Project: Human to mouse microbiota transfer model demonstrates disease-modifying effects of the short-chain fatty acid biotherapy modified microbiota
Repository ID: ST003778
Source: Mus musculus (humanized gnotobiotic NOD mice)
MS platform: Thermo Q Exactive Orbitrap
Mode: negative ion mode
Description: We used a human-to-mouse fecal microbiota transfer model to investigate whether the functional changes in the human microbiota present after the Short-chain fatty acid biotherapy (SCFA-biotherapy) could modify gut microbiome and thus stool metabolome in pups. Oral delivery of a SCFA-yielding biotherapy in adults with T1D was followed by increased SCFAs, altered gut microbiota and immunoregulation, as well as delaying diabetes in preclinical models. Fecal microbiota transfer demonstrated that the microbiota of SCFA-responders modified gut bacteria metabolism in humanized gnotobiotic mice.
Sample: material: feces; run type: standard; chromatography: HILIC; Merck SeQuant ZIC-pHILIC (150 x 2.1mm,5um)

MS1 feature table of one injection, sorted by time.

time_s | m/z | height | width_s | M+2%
298 | 115.0830 | 1.3e5 | 4 | -
298 | 135.9708 | 4.0e4 | 6 | -
298 | 122.0247 | 3.2e4 | 6 | -
299 | 222.9146 | 9.9e4 | 18 | -
299 | 343.2677 | 3.5e4 | 6 | -
300 | 190.0873 | 1.3e5 | 7 | -
300 | 152.0715 | 7.3e4 | 8 | -
301 | 189.1130 | 1.9e5 | 8 | -
301 | 183.1024 | 1.9e5 | 14 | -
301 | 167.0199 | 1.5e5 | 11 | -
301 | 182.0292 | 1.4e5 | 8 | -
301 | 644.4005 | 2.2e5 | 4 | -
301 | 216.1029 | 2.1e5 | 4 | -
301 | 227.0921 | 1.8e5 | 4 | -
301 | 136.0402 | 1.7e5 | 20 | -
301 | 237.0620 | 1.5e5 | 7 | -
301 | 301.1653 | 1.3e5 | 5 | -
301 | 199.0609 | 1.3e5 | 7 | -
301 | 257.1397 | 1.1e5 | 6 | -
302 | 135.0451 | 2.1e5 | 10 | -
302 | 239.1399 | 2.1e5 | 40 | -
302 | 171.0663 | 2.1e5 | 5 | -
302 | 174.9858 | 2.1e5 | 18 | -
302 | 290.0782 | 2.0e5 | 5 | -
302 | 175.0973 | 2.0e5 | 7 | -
302 | 131.0712 | 2.0e5 | 7 | -
302 | 193.0791 | 2.0e5 | 5 | -
302 | 522.3275 | 1.9e5 | 13 | -
302 | 108.0215 | 1.7e5 | 6 | -
302 | 255.1133 | 1.7e5 | 6 | -
302 | 91.0550 | 1.7e5 | 5 | -
302 | 297.1342 | 1.7e5 | 7 | -
302 | 537.2873 | 1.5e5 | 21 | -
302 | 243.1235 | 1.5e5 | 7 | -
302 | 127.0764 | 1.5e5 | 7 | -
302 | 283.1186 | 1.4e5 | 8 | -
302 | 144.0453 | 1.4e5 | 8 | -
302 | 278.0625 | 1.3e5 | 5 | -
302 | 213.0768 | 1.1e5 | 8 | -
302 | 187.0610 | 1.1e5 | 12 | -
302 | 544.2555 | 1.1e5 | 5 | -
302 | 183.0663 | 1.1e5 | 6 | -
302 | 225.1505 | 9.4e4 | 5 | -
302 | 110.0245 | 8.5e4 | 5 | -
303 | 164.0352 | 2.2e5 | 19 | -
303 | 174.0558 | 2.2e5 | 5 | -
303 | 360.0050 | 2.1e5 | 14 | -
303 | 508.3117 | 1.9e5 | 6 | -
303 | 122.0646 | 1.7e5 | 10 | -
303 | 446.1234 | 1.6e5 | 21 | -
303 | 431.1160 | 1.4e5 | 5 | -
303 | 153.0557 | 1.2e5 | 7 | -
303 | 92.0653 | 1.0e5 | 37 | -
304 | 412.1296 | 2.2e5 | 36 | -
304 | 347.1025 | 7.8e4 | 7 | -
305 | 193.1081 | 1.4e5 | 24 | -
305 | 288.1561 | 1.4e5 | 20 | -
306 | 222.9147 | 1.6e5 | 33 | -
306 | 121.0776 | 1.1e5 | 6 | -
307 | 406.0073 | 1.5e5 | 14 | -
307 | 425.9762 | 1.4e5 | 8 | -
307 | 167.0582 | 1.3e5 | 23 | -
307 | 182.9312 | 9.9e4 | 14 | -
307 | 180.9260 | 8.4e4 | 4 | -
308 | 134.8652 | 1.7e5 | 24 | -
308 | 440.8597 | 1.1e5 | 15 | -
308 | 250.1447 | 1.1e5 | 18 | -
309 | 244.9056 | 1.9e5 | 96 | -
309 | 318.0881 | 1.2e5 | 14 | -
309 | 328.8785 | 8.9e4 | 9 | -
309 | 139.9754 | 8.5e4 | 7 | -
309 | 101.9806 | 7.0e4 | 6 | -
309 | 172.9580 | 6.4e4 | 8 | -
310 | 173.0816 | 2.2e5 | 20 | -
310 | 342.2644 | 1.4e5 | 43 | -
310 | 198.0559 | 1.2e5 | 21 | -
310 | 268.9241 | 1.1e5 | 15 | -
310 | 416.8408 | 9.4e4 | 11 | -
310 | 268.2645 | 9.3e4 | 12 | -
310 | 258.0029 | 7.4e4 | 7 | -
311 | 253.1014 | 1.9e5 | 6 | -
311 | 350.8700 | 1.5e5 | 13 | -
311 | 272.9213 | 1.4e5 | 28 | -
311 | 111.0556 | 7.9e4 | 9 | -
311 | 126.9049 | 7.0e4 | 9 | -
312 | 90.9712 | 2.2e5 | 30 | -
312 | 137.0456 | 2.0e5 | 6 | -
312 | 390.2070 | 1.3e5 | 14 | -
312 | 206.0466 | 9.3e4 | 13 | -
312 | 145.9836 | 9.3e4 | 22 | -
312 | 506.8312 | 8.0e4 | 9 | -
312 | 312.0992 | 6.3e4 | 8 | -
312 | 132.8677 | 1.9e5 | 26 | -
312 | 140.9191 | 9.2e4 | 9 | -
313 | 253.0861 | 2.3e5 | 14 | -
313 | 146.9658 | 1.9e5 | 41 | -
313 | 151.0399 | 1.7e5 | 19 | -
313 | 95.9855 | 7.0e4 | 8 | -
314 | 156.9429 | 2.0e5 | 39 | -
316 | 96.9773 | 9.7e4 | 14 | -
317 | 330.0331 | 1.3e5 | 24 | -
317 | 225.0727 | 7.9e4 | 7 | -
318 | 115.0722 | 1.2e5 | 8 | -
319 | 137.0445 | 2.2e5 | 5 | -
319 | 187.0608 | 9.4e4 | 5 | -
320 | 462.2680 | 1.7e5 | 20 | -
320 | 142.0659 | 7.3e4 | 7 | -
321 | 248.0926 | 2.0e5 | 20 | -
321 | 145.0508 | 1.4e5 | 18 | -
321 | 338.0280 | 8.6e4 | 15 | -
323 | 98.9667 | 1.8e5 | 63 | -
323 | 289.0275 | 1.8e5 | 25 | -
323 | 113.0567 | 1.2e5 | 9 | -
323 | 264.0617 | 1.2e5 | 20 | -
323 | 164.8908 | 1.8e5 | 23 | -
323 | 146.0246 | 1.6e5 | 23 | -
323 | 249.0878 | 1.6e5 | 32 | -
323 | 127.8972 | 1.1e5 | 31 | -
323 | 182.9311 | 1.1e5 | 28 | -
323 | 103.9988 | 9.7e4 | 10 | -
323 | 91.0170 | 8.8e4 | 17 | -
323 | 381.2024 | 8.7e4 | 8 | -
324 | 95.9801 | 1.3e5 | 433 | -
324 | 100.9821 | 1.1e5 | 33 | -
324 | 105.9359 | 9.8e4 | 5 | -
324 | 342.1526 | 9.5e4 | 23 | -
325 | 156.0818 | 1.8e5 | 20 | -
325 | 322.1766 | 1.5e5 | 35 | -
325 | 218.0821 | 9.4e4 | 24 | -
326 | 252.0427 | 1.5e5 | 26 | -
326 | 168.0500 | 1.0e5 | 23 | -
327 | 534.2095 | 1.2e5 | 22 | -
327 | 320.1517 | 1.1e5 | 5 | -
327 | 139.9754 | 9.6e4 | 65 | -
328 | 132.0213 | 8.9e4 | 28 | -
329 | 364.1347 | 1.3e5 | 35 | -
329 | 299.2782 | 9.7e4 | 11 | -
330 | 579.3481 | 1.1e5 | 18 | -
330 | 180.9260 | 1.0e5 | 6 | -
331 | 510.1176 | 1.5e5 | 38 | -
331 | 235.1702 | 1.1e5 | 111 | -
331 | 277.1840 | 8.6e4 | 10 | -
331 | 131.0712 | 7.4e4 | 25 | -
332 | 512.2281 | 2.3e5 | 20 | -
332 | 126.9050 | 8.2e4 | 35 | -
334 | 252.9913 | 1.8e5 | 9 | -
334 | 732.6344 | 1.2e5 | 22 | -
334 | 143.0349 | 8.8e4 | 16 | -
334 | 168.0501 | 8.6e4 | 19 | -
334 | 244.0618 | 8.2e4 | 17 | -
334 | 202.1612 | 7.0e4 | 11 | -
334 | 151.0398 | 6.3e4 | 18 | -
334 | 222.0341 | 1.1e5 | 22 | -
334 | 133.0290 | 6.1e4 | 10 | -
334 | 150.0018 | 5.6e4 | 9 | -
335 | 254.0094 | 1.2e5 | 8 | -
335 | 390.2068 | 1.1e5 | 6 | -
335 | 87.0450 | 8.0e4 | 46 | -
335 | 91.0121 | 7.8e4 | 9 | -
335 | 161.1012 | 7.1e4 | 7 | -
336 | 136.0767 | 1.2e5 | 126 | -
337 | 215.1845 | 2.2e5 | 34 | -
337 | 116.9284 | 5.9e4 | 43 | -
338 | 261.0719 | 1.1e5 | 23 | -
338 | 321.0875 | 9.8e4 | 24 | -
338 | 138.9414 | 7.1e4 | 73 | -
338 | 184.9911 | 6.2e4 | 15 | -
338 | 119.0348 | 6.0e4 | 19 | -
338 | 663.3297 | 5.8e4 | 13 | -
338 | 111.0490 | 5.7e4 | 8 | -
338 | 117.0192 | 5.3e4 | 10 | -
339 | 223.0272 | 1.1e5 | 29 | -
339 | 241.2172 | 6.6e4 | 76 | -
339 | 328.8779 | 5.7e4 | 9 | -
339 | 188.0930 | 4.1e4 | 10 | -
340 | 125.0428 | 1.2e5 | 22 | -
340 | 426.1351 | 8.9e4 | 22 | -
340 | 277.1837 | 6.3e4 | 11 | -
341 | 171.0484 | 7.0e4 | 9 | -
341 | 173.0454 | 3.7e4 | 5 | -
342 | 91.0154 | 1.1e5 | 7 | -
342 | 144.9811 | 5.3e4 | 8 | -
343 | 345.0538 | 7.2e4 | 23 | -
343 | 488.1354 | 4.7e4 | 25 | -
343 | 203.0205 | 4.7e4 | 20 | -
344 | 96.9773 | 9.8e4 | 73 | -
344 | 149.0819 | 5.1e4 | 16 | -
344 | 342.2655 | 5.1e4 | 9 | -
345 | 107.0362 | 2.0e5 | 6 | -
345 | 163.0622 | 1.1e5 | 14 | -
345 | 132.0565 | 9.4e4 | 6 | -
345 | 594.0989 | 7.1e4 | 26 | -
345 | 111.0562 | 5.4e4 | 8 | -
345 | 122.0534 | 5.3e4 | 17 | -
345 | 240.0253 | 4.4e4 | 20 | -
346 | 252.9992 | 1.6e5 | 6 | -
346 | 202.0619 | 1.1e5 | 8 | -
346 | 390.2064 | 6.1e4 | 18 | -
346 | 123.0451 | 4.6e4 | 19 | -
346 | 181.9916 | 1.2e5 | 18 | -
